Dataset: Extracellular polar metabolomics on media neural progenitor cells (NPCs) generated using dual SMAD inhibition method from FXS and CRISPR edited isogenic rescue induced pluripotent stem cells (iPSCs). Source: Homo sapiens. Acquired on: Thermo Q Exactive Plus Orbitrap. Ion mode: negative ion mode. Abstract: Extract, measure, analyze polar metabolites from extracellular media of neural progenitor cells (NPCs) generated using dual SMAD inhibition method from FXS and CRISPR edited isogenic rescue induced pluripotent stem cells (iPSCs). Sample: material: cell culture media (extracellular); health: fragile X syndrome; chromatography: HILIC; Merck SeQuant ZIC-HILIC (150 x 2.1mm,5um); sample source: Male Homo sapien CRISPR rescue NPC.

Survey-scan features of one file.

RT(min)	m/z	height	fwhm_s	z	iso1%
8.01	265.148	2.4e5	25	-	-
8.01	225.089	2.0e5	7	-	-
8.01	417.188	2.0e5	21	1	28
8.01	139.006	1.9e5	24	-	-
8.01	138.066	1.7e5	10	-	-
8.01	196.063	1.3e5	9	-	-
8.01	230.104	1.3e5	6	-	-
8.01	438.985	1.2e5	18	-	-
8.01	241.084	1.1e5	9	-	-
8.01	244.083	1.0e5	15	-	-
8.01	226.109	8.8e4	6	-	-
8.01	232.083	8.7e4	13	-	-
8.01	222.078	7.5e4	7	-	-
8.01	231.099	7.2e4	7	-	-
8.01	214.932	5.9e4	6	-	-
8.01	218.104	5.7e4	6	-	-
8.02	383.065	5.3e5	11	1	20
8.04	72.992	6.9e5	18	-	-
8.04	546.173	4.6e5	13	-	-
8.04	297.153	3.9e5	18	-	-
8.04	339.200	3.8e5	18	1	27
8.04	322.113	3.4e5	7	-	-
8.04	221.012	3.0e5	21	-	-
8.04	99.044	2.9e5	47	-	-
8.04	239.087	2.9e5	18	-	-
8.04	339.087	2.7e5	10	1	16
8.04	110.975	1.9e5	24	-	-
8.04	269.088	1.8e5	15	-	-
8.04	225.061	1.8e5	17	-	-
8.04	220.101	1.6e5	13	1	12
8.04	200.038	1.5e5	7	-	-
8.04	239.064	1.4e5	10	-	-
8.04	363.004	1.3e5	7	-	-
8.04	462.129	1.3e5	12	-	-
8.04	162.022	1.2e5	11	-	-
8.04	232.028	1.2e5	11	-	-
8.04	307.085	1.1e5	13	-	-
8.04	160.990	9.9e4	7	-	-
8.04	280.094	9.2e4	13	-	-
8.04	277.184	8.0e4	13	-	-
